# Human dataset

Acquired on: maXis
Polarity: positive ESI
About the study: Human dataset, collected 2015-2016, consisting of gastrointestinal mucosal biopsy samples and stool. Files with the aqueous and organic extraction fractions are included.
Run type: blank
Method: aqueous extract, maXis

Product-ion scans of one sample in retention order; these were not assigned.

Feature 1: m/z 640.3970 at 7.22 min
117.0829=6|133.0769=13|141.1532=10|147.0890=5|161.1088=6|177.0988=10|199.0781=11|199.1901=6|215.1871=5|217.1078=8|235.1568=8|243.1561=6|283.2389=8|317.1704=6|373.1968=9|390.1744=5|468.7525=5|479.2004=5|563.3372=9|595.3400=6|638.3829=8|640.3945=100.

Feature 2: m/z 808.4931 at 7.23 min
117.0816=5|136.9633=5|138.0892=5|141.1528=11|232.9959=5|257.1722=6|287.1837=8|308.2139=5|317.1770=6|323.2054=8|332.1899=6|359.1797=10|403.2007=7|417.2149=6|459.2558=5|497.2934=5|507.2496=6|512.1769=6|552.7712=7|602.0012=5|679.4035=5|718.8339=5|742.4677=5|796.4844=5|805.5334=12|805.6299=6|806.5437=8|808.4953=100.

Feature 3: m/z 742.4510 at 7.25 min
133.0757=13|141.1502=8|146.1192=5|147.0909=8|164.0899=5|175.1177=8|180.0906=6|199.1892=13|211.0635=5|220.8601=5|233.1597=8|242.1674=5|243.2140=9|249.1771=5|259.2035=7|260.1196=5|277.1627=6|287.1757=11|325.1975=5|343.1899=5|350.7764=5|448.2708=5|581.2265=5|681.9739=5|692.4108=5|716.0677=5|740.4669=6|742.4543=100.

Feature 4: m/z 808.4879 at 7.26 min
89.0574=8|117.0831=17|118.0632=8|133.0747=11|141.1534=14|166.0743=9|188.0864=9|195.0271=9|199.1894=20|202.1019=13|226.0509=8|229.1963=14|257.1732=13|257.2250=11|294.6818=9|301.1925=10|311.2736=9|323.7028=8|329.0225=9|338.2149=8|345.1665=16|368.0911=9|400.8775=8|460.3451=8|496.5779=8|804.8027=8|805.5353=20|808.4903=100.

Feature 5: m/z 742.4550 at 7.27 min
117.0807=10|133.0784=10|141.1530=9|159.0902=8|171.1632=10|189.0478=8|199.0785=6|199.1895=12|200.1940=7|201.0668=6|219.1369=10|228.1527=10|273.2213=7|352.2240=10|386.2107=6|392.3167=7|435.3582=6|496.2872=6|513.3287=8|523.9619=6|525.9247=7|620.4398=7|660.2466=6|722.7609=8|739.7892=6|740.4462=6|740.7687=10|742.4557=100.

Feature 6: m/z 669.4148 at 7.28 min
133.0788=18|141.1536=8|143.9759=8|161.1027=7|177.0985=8|191.0042=8|199.1879=12|215.1808=8|243.2124=12|257.2286=10|260.0885=8|302.1854=7|307.0840=9|365.1172=7|410.1932=7|447.2039=8|461.2255=8|475.9577=11|502.8312=7|531.6382=9|621.9797=81|622.9921=19|623.9895=9|657.3793=7|666.4155=11|667.3564=13|667.4005=11|669.4117=100.

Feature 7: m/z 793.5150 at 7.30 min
67.0437=9|117.0843=15|141.1606=20|161.1136=9|175.0945=8|177.1091=10|185.1823=11|228.1633=10|257.2381=12|259.2081=10|291.7229=8|304.0869=10|324.9819=8|447.2373=11|477.2305=9|489.2833=12|513.3623=9|543.3134=9|559.2181=9|565.3031=11|606.5327=14|635.3669=11|690.0518=8|698.4158=8|713.8985=9|770.8019=9|790.5346=8|793.5197=100.

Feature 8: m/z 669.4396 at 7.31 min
102.0636=8|133.0798=6|141.1582=7|146.0881=11|162.0409=6|177.1040=11|188.9541=7|191.0054=7|199.1935=7|213.1046=7|226.8771=7|243.1065=6|245.1452=6|247.0453=10|255.3058=7|313.1835=6|352.7000=6|409.2396=7|447.2172=7|533.3378=9|621.3997=7|622.0054=100|622.3917=7|623.0062=20|624.0243=11|667.3724=9|667.4976=7|669.4398=73.

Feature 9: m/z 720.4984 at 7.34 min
133.0867=15|139.1502=10|141.1647=18|144.0749=12|161.1168=11|175.1340=15|177.1086=20|189.0182=13|191.9509=11|193.8476=11|199.2034=18|243.2306=11|250.1639=11|297.1702=13|299.1781=11|303.1832=11|309.8405=10|325.8827=11|338.2705=11|339.2034=12|343.2166=12|347.2077=11|373.2211=13|381.2793=12|467.3033=12|492.2408=14|717.5569=17|720.4981=100.

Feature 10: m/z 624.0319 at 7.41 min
393.9710=3|413.9746=2|455.9854=2|475.9946=3|477.9869=5|540.0058=12|541.0061=2|558.0148=5|622.0287=100.

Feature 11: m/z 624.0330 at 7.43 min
331.9537=2|351.9587=2|393.9700=3|413.9750=3|415.9720=2|455.9866=4|475.9928=3|477.9890=5|540.0060=13|558.0156=6|622.0287=100|624.0334=2.

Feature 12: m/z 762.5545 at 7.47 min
59.0295=50|141.1244=51|159.0820=67|165.0871=65|173.1021=51|192.9519=55|217.0828=63|251.1521=50|269.1713=55|269.9252=55|294.2086=51|328.7813=53|352.9402=54|457.9827=53|481.2988=55|540.0173=64|550.1324=65|572.8818=60|602.0231=81|657.3672=52|676.7007=59|702.9077=56|706.0680=51|719.9240=52|721.9163=69|738.9310=68|739.9400=100|741.9264=53.
